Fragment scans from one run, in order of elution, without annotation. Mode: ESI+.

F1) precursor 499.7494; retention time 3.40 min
86.096 16
129.103 8
136.077 24
147.114 10
156.104 5
189.090 6
201.125 100
202.128 8
215.139 8
217.079 5
229.121 41
229.157 37
230.125 7
251.100 7
278.156 12
330.166 5
380.150 6
490.741 31
491.249 21
491.747 6
497.267 5
499.749 38

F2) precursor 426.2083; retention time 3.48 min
86.096 18
95.086 5
103.056 4
116.073 5
120.081 13
180.105 100
181.108 6
185.134 5
207.117 4
213.128 5
271.169 5
305.189 52
306.195 13
353.251 13
371.257 11
389.270 23
390.275 5
423.752 4
424.192 25
424.238 5
424.274 6
426.202 7

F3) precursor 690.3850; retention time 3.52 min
116.069 11
120.081 30
129.101 9
136.075 9
171.113 9
173.131 10
181.100 8
185.163 8
187.105 19
208.118 11
213.123 14
215.140 14
244.167 21
277.124 10
314.151 9
364.151 11
418.235 10
590.300 9
687.386 19
688.359 10
688.844 11
690.384 100

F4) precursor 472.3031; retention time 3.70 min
86.096 26
120.082 100
123.101 20
129.106 31
143.121 15
156.088 16
157.136 18
162.062 15
167.086 15
170.061 17
180.102 15
183.110 16
183.150 16
212.109 40
216.135 20
229.156 16
233.166 64
241.138 20
261.152 15
325.194 17
349.138 15
472.302 72

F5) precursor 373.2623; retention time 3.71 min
86.096 15
120.082 15
125.097 8
130.090 8
144.082 95
145.089 7
151.086 8
161.106 27
167.153 10
196.140 8
200.144 15
211.145 10
213.160 9
217.138 8
223.157 8
229.156 12
274.190 47
353.246 19
356.243 8
371.190 10
371.323 9
373.258 100

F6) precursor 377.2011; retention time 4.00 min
84.079 17
87.047 17
99.082 26
119.087 18
128.108 16
135.116 19
151.113 47
151.986 19
161.133 19
165.129 20
179.146 41
227.126 26
241.195 28
248.145 19
259.077 18
259.202 18
277.216 100
295.228 51
296.230 31
339.179 19
375.220 18
377.199 19

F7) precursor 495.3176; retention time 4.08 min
86.098 6
116.075 6
120.082 7
130.067 6
169.136 5
184.075 10
184.133 6
185.081 4
185.134 5
213.126 100
214.129 14
283.205 7
304.160 5
312.196 7
313.201 6
351.164 5
380.251 5
480.293 6
492.262 5
493.262 6
493.757 5
495.319 7

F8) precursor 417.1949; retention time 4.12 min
86.093 19
120.083 24
147.116 29
161.137 31
182.092 21
196.110 21
207.117 24
217.131 20
244.172 32
299.142 65
301.211 20
309.177 18
317.220 31
319.225 94
320.223 19
333.136 21
335.220 43
367.282 17
399.185 73
402.209 20
415.279 17
417.198 100

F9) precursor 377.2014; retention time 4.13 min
81.068 19
93.070 19
95.087 22
99.082 36
133.104 24
148.048 14
151.110 23
161.137 24
179.148 54
191.110 15
209.121 41
245.139 25
249.224 24
259.202 18
277.218 100
278.225 20
293.212 15
295.228 78
296.214 33
339.234 16
357.207 21
375.235 17

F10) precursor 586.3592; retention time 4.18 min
86.096 11
120.080 6
132.106 5
159.091 10
183.153 7
187.112 5
192.104 4
211.145 15
213.128 5
215.139 9
217.139 9
225.142 7
229.155 41
230.161 5
245.127 7
339.227 5
343.165 100
344.173 10
406.215 4
467.235 5
584.224 4
586.359 26

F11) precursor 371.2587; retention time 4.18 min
86.096 48
95.085 34
125.096 37
128.107 32
133.103 34
135.081 42
161.096 57
161.134 55
167.106 36
173.136 34
199.154 37
213.161 73
225.167 37
229.156 40
349.170 33
351.220 35
353.244 58
354.246 36
355.149 33
355.266 100
369.235 82
371.261 81

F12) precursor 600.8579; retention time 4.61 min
86.095 24
143.119 10
157.133 8
171.110 11
185.127 11
187.071 25
229.123 8
240.139 10
242.144 7
244.094 15
270.184 31
329.185 13
355.233 14
357.180 26
428.218 11
541.295 9
547.324 24
591.865 10
597.320 14
598.332 10
599.340 15
600.857 100

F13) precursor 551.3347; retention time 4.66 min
86.096 43
110.071 13
130.088 12
131.083 31
147.114 13
159.076 48
173.126 14
201.129 10
260.196 9
322.693 10
395.208 11
430.302 11
489.256 14
498.260 13
498.304 10
543.382 17
544.995 9
548.323 14
549.301 12
549.335 16
549.394 26
551.335 100

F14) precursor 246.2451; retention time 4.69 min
85.029 5
88.076 7
99.082 6
105.069 10
115.108 8
146.088 3
175.076 6
175.114 5
180.994 4
182.099 5
183.076 3
191.183 3
200.075 4
210.098 4
213.120 7
216.118 5
217.133 5
228.101 8
228.239 23
229.102 4
232.039 4
246.248 100

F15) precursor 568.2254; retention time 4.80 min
145.102 6
147.118 5
337.250 4
373.276 7
393.208 16
411.222 40
412.225 6
429.232 21
430.241 8
447.251 16
448.251 11
465.251 12
509.191 9
513.357 5
527.199 51
528.203 17
529.207 8
545.209 100
546.218 14
547.211 4
566.275 5
566.392 8

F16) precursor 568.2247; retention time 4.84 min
86.096 7
227.150 6
373.279 7
393.216 13
394.215 11
411.219 61
412.229 17
429.233 40
430.219 8
447.246 36
448.243 8
465.251 18
469.297 13
495.345 8
509.187 8
510.203 7
527.200 51
528.202 9
545.213 100
546.211 22
547.221 11
566.390 18

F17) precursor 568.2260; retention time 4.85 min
86.096 5
161.138 6
182.087 6
214.134 5
393.218 10
409.197 6
411.225 37
412.224 7
429.233 29
430.238 12
447.248 14
465.250 14
469.290 6
509.186 11
527.200 40
528.198 10
545.210 100
546.208 21
547.212 8
565.373 6
566.345 7
566.390 7

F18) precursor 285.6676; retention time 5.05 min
119.088 15
128.063 10
185.137 10
200.119 30
206.116 27
215.121 49
224.126 100
233.133 48
233.250 10
239.094 10
242.139 45
243.116 14
251.143 51
254.152 10
260.150 81
263.153 52
269.156 10
272.157 47
273.152 10
274.156 28
275.163 16
283.160 12

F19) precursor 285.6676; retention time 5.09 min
81.071 17
160.070 11
197.107 14
200.119 11
206.117 66
215.119 51
224.127 91
233.134 55
234.137 21
242.140 29
251.145 73
253.099 12
253.143 12
254.158 15
260.148 100
262.147 12
262.915 12
263.150 28
271.119 17
272.159 64
274.160 20
283.164 36

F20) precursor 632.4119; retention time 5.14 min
173.131 9
269.190 8
315.192 7
355.264 46
356.269 22
373.272 40
374.280 13
411.226 11
427.255 7
429.230 17
447.243 27
448.249 15
465.253 34
466.254 10
483.261 7
605.396 7
614.391 9
614.901 12
615.394 8
623.900 8
630.893 6
632.411 100

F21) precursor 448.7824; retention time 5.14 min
131.087 32
151.108 28
186.132 36
335.152 38
355.260 85
356.271 50
373.277 54
374.272 36
389.268 32
392.252 27
401.760 29
410.258 45
411.223 65
419.265 32
427.215 24
429.232 62
430.239 38
432.342 24
437.273 71
437.774 55
446.274 36
447.243 100

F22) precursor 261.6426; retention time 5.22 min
142.045 9
145.104 7
159.115 11
168.091 9
181.063 8
181.106 9
189.080 9
205.111 17
208.105 8
214.115 24
216.102 8
223.121 69
232.126 87
232.272 8
234.184 8
241.129 100
243.179 9
245.148 12
249.121 7
250.137 65
253.143 7
259.143 23

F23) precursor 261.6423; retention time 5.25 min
115.965 10
137.140 10
147.119 16
149.094 10
150.133 11
157.112 9
159.119 11
169.074 15
171.106 9
190.092 10
191.102 13
201.122 9
205.111 9
214.117 22
223.116 30
224.755 10
228.166 9
232.123 77
241.129 100
241.162 11
250.139 73
259.137 29

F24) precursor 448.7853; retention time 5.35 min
81.070 20
133.104 26
135.121 20
159.119 35
161.133 23
353.241 22
355.266 57
373.275 22
405.249 18
411.221 26
411.293 35
411.774 19
419.770 25
427.263 19
428.275 45
428.788 20
429.234 28
437.279 99
437.781 52
446.277 37
447.241 100
447.277 70

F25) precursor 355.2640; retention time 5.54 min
79.052 19
109.105 16
123.086 21
133.098 27
135.118 49
145.104 25
157.103 28
159.120 62
175.145 23
187.158 14
189.169 14
199.149 17
201.162 16
207.144 17
211.152 15
223.154 19
241.167 16
241.196 15
261.187 17
287.198 18
335.150 16
353.239 100

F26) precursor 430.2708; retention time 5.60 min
123.118 14
148.123 12
159.118 15
169.098 15
173.138 12
252.204 11
281.192 12
337.245 11
355.266 32
356.270 14
357.263 12
373.260 19
373.277 16
374.281 16
375.282 15
411.255 10
412.213 13
412.310 11
413.312 12
428.253 14
428.283 15
430.269 100

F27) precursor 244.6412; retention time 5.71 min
81.070 6
95.084 5
133.103 5
161.080 7
161.137 8
168.081 4
169.073 4
170.076 13
174.100 9
175.032 6
177.085 6
196.097 7
202.086 4
203.109 6
204.117 5
206.113 9
215.124 18
215.224 4
224.127 63
233.132 69
234.133 12
242.138 100

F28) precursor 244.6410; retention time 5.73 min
81.069 13
102.026 4
131.093 3
135.119 4
145.095 4
149.813 4
170.080 12
177.090 7
183.091 5
184.096 6
189.087 6
190.095 7
191.103 8
203.104 4
206.116 10
214.119 5
215.125 14
224.127 81
233.132 100
234.137 4
237.948 4
242.138 79

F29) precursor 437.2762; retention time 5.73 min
131.086 25
133.097 11
204.075 13
221.148 18
227.144 16
227.176 14
319.242 13
335.186 19
355.263 100
356.180 12
356.269 45
360.141 13
373.276 25
400.246 14
409.183 21
417.220 12
419.240 21
423.171 12
429.236 18
434.290 27
435.283 34
437.271 35

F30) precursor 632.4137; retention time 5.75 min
245.155 6
355.265 100
356.265 20
373.275 36
374.276 10
411.219 19
428.780 9
429.237 12
430.236 7
447.240 26
465.255 57
466.257 22
483.262 9
484.264 9
614.410 8
614.901 13
615.391 6
623.407 24
623.912 20
624.416 7
629.388 7
632.412 41

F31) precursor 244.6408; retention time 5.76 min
81.067 4
85.057 4
95.085 4
133.102 3
145.099 4
153.073 3
165.067 3
182.088 3
197.112 5
199.098 5
206.117 5
207.075 3
208.096 3
215.122 19
221.072 3
224.127 43
226.129 3
233.132 59
234.133 3
242.107 5
242.138 100
243.130 4

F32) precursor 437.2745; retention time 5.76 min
116.071 19
139.051 35
161.136 26
190.051 18
191.136 21
229.158 19
239.103 20
251.017 18
275.154 20
303.241 19
335.190 24
337.255 20
353.204 64
355.271 60
356.269 34
409.198 26
419.247 22
423.266 26
427.202 32
435.228 24
435.286 100
435.349 19

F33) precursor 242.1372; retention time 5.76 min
79.057 10
83.060 8
83.081 8
125.099 8
148.121 8
151.068 9
170.083 12
172.071 10
172.130 13
176.051 9
177.090 16
191.108 10
197.104 10
205.060 10
206.119 15
211.128 15
215.057 11
215.124 27
217.158 8
224.127 91
233.132 84
242.139 100

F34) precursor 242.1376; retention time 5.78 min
107.085 13
131.083 9
133.106 10
134.972 9
156.065 10
159.121 11
171.078 13
172.131 10
177.087 12
190.094 14
191.108 22
197.113 18
197.135 12
202.104 10
211.119 10
215.114 19
224.127 100
231.077 10
233.099 14
233.134 52
236.017 10
242.135 90

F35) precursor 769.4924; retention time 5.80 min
173.134 3
175.150 5
185.102 3
207.140 3
246.158 3
279.230 14
280.240 9
319.244 3
337.255 10
355.225 4
355.266 100
356.270 24
357.277 7
358.277 5
359.222 7
373.275 52
374.282 19
391.284 8
431.276 4
444.679 5
475.302 3
692.995 3

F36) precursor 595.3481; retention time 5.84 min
120.082 3
124.077 4
138.092 2
180.103 100
181.107 11
303.171 49
304.175 9
305.189 12
306.188 2
343.163 2
344.180 3
345.183 5
470.264 9
471.270 2
593.340 5
595.349 24

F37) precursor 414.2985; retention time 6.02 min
95.088 23
105.070 16
123.120 22
135.116 40
145.101 17
149.101 15
159.116 13
185.135 21
191.111 16
195.141 15
209.060 28
231.174 18
233.159 16
235.184 14
269.236 13
357.280 42
358.280 15
373.274 15
395.293 16
397.310 20
412.297 45
414.296 100

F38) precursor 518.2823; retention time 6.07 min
93.070 23
221.117 22
290.220 22
299.143 24
413.238 39
414.248 27
429.233 25
431.250 60
447.249 21
449.266 56
463.346 24
467.267 94
468.347 56
481.269 22
493.244 20
495.264 100
496.270 48
503.311 21
513.285 32
515.294 22
515.360 36
516.297 57

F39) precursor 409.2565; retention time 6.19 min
86.098 15
119.090 21
126.028 15
129.104 16
163.121 15
173.133 16
175.159 15
191.151 18
207.109 16
321.036 19
337.249 24
355.263 24
357.274 45
358.284 29
371.263 26
373.276 22
375.315 16
389.226 16
389.264 18
391.293 27
407.333 27
409.257 100

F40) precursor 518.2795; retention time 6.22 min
105.073 5
135.082 5
257.169 8
395.222 10
396.230 6
413.236 15
431.248 42
432.250 8
447.239 7
449.259 40
450.268 10
467.273 27
468.274 10
468.344 6
471.253 5
495.263 100
496.264 21
497.263 6
513.274 19
515.309 5
515.349 8
516.314 6

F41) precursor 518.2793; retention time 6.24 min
132.098 12
237.131 10
337.255 10
393.274 8
395.230 17
413.238 53
431.249 56
432.248 10
447.232 11
449.257 47
450.269 17
467.267 46
468.275 19
486.323 8
495.263 100
496.275 30
497.263 9
500.303 8
513.273 14
515.303 21
515.371 9
516.278 11

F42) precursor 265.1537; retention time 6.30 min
107.085 21
109.103 35
113.875 36
121.104 22
124.077 20
154.062 21
159.110 29
171.049 23
173.141 24
189.057 19
205.106 20
213.169 20
214.108 40
215.123 41
218.105 19
232.144 23
244.118 33
245.136 53
253.069 20
254.151 100
255.141 25
259.011 21

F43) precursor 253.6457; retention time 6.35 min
107.086 24
124.045 28
124.080 32
167.080 23
167.111 25
169.055 33
170.080 39
177.163 30
191.037 22
203.094 33
205.103 32
209.110 26
211.951 49
215.123 51
224.130 100
227.814 22
232.127 30
232.736 25
233.136 88
239.152 22
242.135 25
248.139 32

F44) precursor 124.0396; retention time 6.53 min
78.033 4
124.041 100

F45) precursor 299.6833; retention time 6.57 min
135.004 15
144.061 13
161.132 18
173.135 16
187.110 21
199.149 13
201.125 14
206.112 13
209.157 19
227.129 12
233.133 13
238.144 19
239.132 15
244.224 14
247.147 64
256.129 21
256.154 100
257.266 14
265.156 73
273.848 13
277.167 26
281.266 15

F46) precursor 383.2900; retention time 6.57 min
95.088 8
101.065 7
129.109 6
131.085 5
147.117 11
149.097 5
155.089 5
161.135 6
201.170 5
213.020 5
259.187 6
277.216 6
293.104 5
294.932 5
331.218 7
335.155 6
338.259 7
345.237 5
347.262 5
356.194 5
381.253 10
383.289 100

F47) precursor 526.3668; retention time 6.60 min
109.100 5
119.086 6
121.104 3
142.028 100
145.102 3
147.118 5
149.133 4
159.118 3
161.134 6
173.133 3
176.154 3
189.162 3
191.184 3
199.147 3
203.185 3
283.244 6
367.340 18
368.342 3
379.279 3
385.346 10
386.358 4
523.307 3

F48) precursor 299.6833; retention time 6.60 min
119.089 15
134.060 9
154.090 15
178.131 11
183.099 13
192.100 13
215.065 17
215.120 16
220.128 18
223.140 10
228.176 11
231.091 10
236.144 10
238.271 10
247.148 35
247.868 10
252.045 11
256.153 85
265.160 100
268.167 14
276.873 10
284.301 14

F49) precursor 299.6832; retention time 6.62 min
83.087 29
109.101 25
115.056 20
154.123 28
187.110 23
208.101 21
211.068 21
224.125 35
225.133 21
226.126 26
232.115 22
238.143 64
247.111 27
247.149 100
255.167 28
256.150 59
257.148 23
259.841 21
265.157 52
274.160 23
277.167 59
284.305 21

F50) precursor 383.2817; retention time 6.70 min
161.132 11
182.995 8
199.146 9
203.190 8
213.169 9
214.130 8
221.153 7
229.061 7
240.058 7
277.122 8
289.198 8
307.245 7
309.115 10
327.678 7
347.255 7
351.312 12
363.276 9
364.120 7
367.248 12
381.196 9
381.254 8
383.277 100

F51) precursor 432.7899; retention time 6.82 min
133.102 6
135.117 9
147.121 8
174.136 6
247.173 5
261.186 6
275.200 7
357.282 100
358.283 36
394.266 15
395.231 19
403.269 40
403.774 12
412.274 73
412.782 41
413.239 81
413.655 6
414.240 6
421.281 87
421.779 33
422.783 7
431.247 87

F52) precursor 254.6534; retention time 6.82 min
81.068 9
83.087 7
119.085 14
149.136 19
161.082 7
170.081 15
171.091 9
184.094 7
187.047 7
191.105 10
194.104 7
198.118 15
203.060 12
208.790 8
215.114 12
217.086 10
225.134 100
233.133 7
234.140 76
237.144 12
243.145 22
246.152 14

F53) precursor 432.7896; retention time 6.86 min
133.101 5
215.178 7
247.169 6
263.203 6
357.280 100
358.284 23
394.257 5
394.764 5
395.228 16
403.270 27
403.769 10
412.275 96
412.777 47
413.235 42
413.275 16
413.771 5
414.241 15
421.279 77
421.782 35
422.278 8
422.780 5
431.249 78

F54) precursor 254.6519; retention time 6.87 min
93.070 7
95.084 7
135.053 5
157.018 7
164.077 7
166.084 5
169.088 6
170.072 9
188.104 5
203.059 6
204.113 6
207.126 5
212.120 5
216.131 10
225.055 5
225.135 59
233.137 7
234.140 100
237.145 13
239.152 6
243.143 11
246.150 26

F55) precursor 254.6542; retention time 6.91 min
81.069 11
83.088 14
93.068 10
107.088 10
133.102 12
149.061 11
149.132 13
169.058 9
177.088 15
184.095 17
191.082 11
198.118 16
201.060 8
204.094 9
207.055 8
216.124 24
221.090 10
225.136 100
231.103 13
233.131 14
234.140 81
243.148 35

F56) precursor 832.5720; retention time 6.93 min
216.063 3
268.269 3
299.261 61
300.265 14
339.272 4
355.270 2
357.283 27
358.286 5
359.290 3
375.298 4
379.229 2
383.298 6
401.304 3
402.317 2
419.317 6
420.321 2
422.269 7
437.196 6
440.279 100
441.281 26
442.286 4
829.622 3

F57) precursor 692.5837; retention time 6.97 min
149.133 2
195.136 3
211.207 4
252.272 13
253.196 3
264.266 4
282.281 88
283.283 19
284.291 4
295.227 2
300.293 100
301.293 22
320.817 3
357.277 7
373.271 3
375.302 2
399.233 2
423.247 2
429.197 2
495.284 3
689.433 4
690.451 2

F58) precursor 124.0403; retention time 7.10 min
83.060 2
124.041 100

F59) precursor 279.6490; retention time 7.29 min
81.067 33
83.086 40
86.095 69
104.104 76
107.082 36
110.100 32
112.992 57
118.919 45
132.103 36
146.048 32
155.089 47
166.067 31
182.999 35
184.081 100
190.967 48
214.942 31
218.195 44
218.991 35
228.979 41
240.102 76
244.170 35
271.149 56

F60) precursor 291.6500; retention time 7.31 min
79.054 24
104.106 24
112.992 15
124.998 29
136.931 33
154.942 24
169.051 15
179.025 18
180.955 42
184.078 100
198.973 18
199.980 17
216.982 31
219.946 18
220.839 21
221.046 24
240.096 17
253.114 24
256.141 14
269.171 21
278.165 15
283.144 15

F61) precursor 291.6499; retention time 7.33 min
81.068 20
93.069 29
95.085 32
104.107 61
109.029 20
117.072 16
154.945 31
158.100 17
167.916 17
180.960 32
184.075 100
197.984 21
210.975 22
216.980 23
223.066 16
224.104 23
228.984 30
240.072 17
240.103 57
255.132 27
278.088 17
283.151 20

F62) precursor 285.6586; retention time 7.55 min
104.106 59
105.118 22
112.985 21
118.924 18
130.028 31
149.011 21
154.938 37
162.950 28
167.046 19
181.966 19
184.074 100
185.081 57
198.969 38
210.973 29
216.978 18
230.996 21
240.098 25
266.286 33
267.775 23
267.903 24
276.870 54
277.159 52

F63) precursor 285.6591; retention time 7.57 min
104.106 35
106.032 24
112.989 24
118.922 35
131.002 16
136.931 64
149.033 18
154.950 29
155.087 16
167.046 31
172.957 26
184.076 100
199.977 19
216.958 17
228.974 37
246.985 18
258.878 24
276.140 19
276.793 20
276.844 27
276.878 31
277.156 93

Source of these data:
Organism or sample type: Mus musculus
Acquired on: maXis
Run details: antibiotics: none; material: feces; health: obese, CD8KO; extract: ethanol-water (9:1); method: reverse phase C18, ESI positive, maXis Impact HD; genotype: Cd8a knockout; strain: C57Bl/6; treatment: high-fat diet; time: 11 months
Title: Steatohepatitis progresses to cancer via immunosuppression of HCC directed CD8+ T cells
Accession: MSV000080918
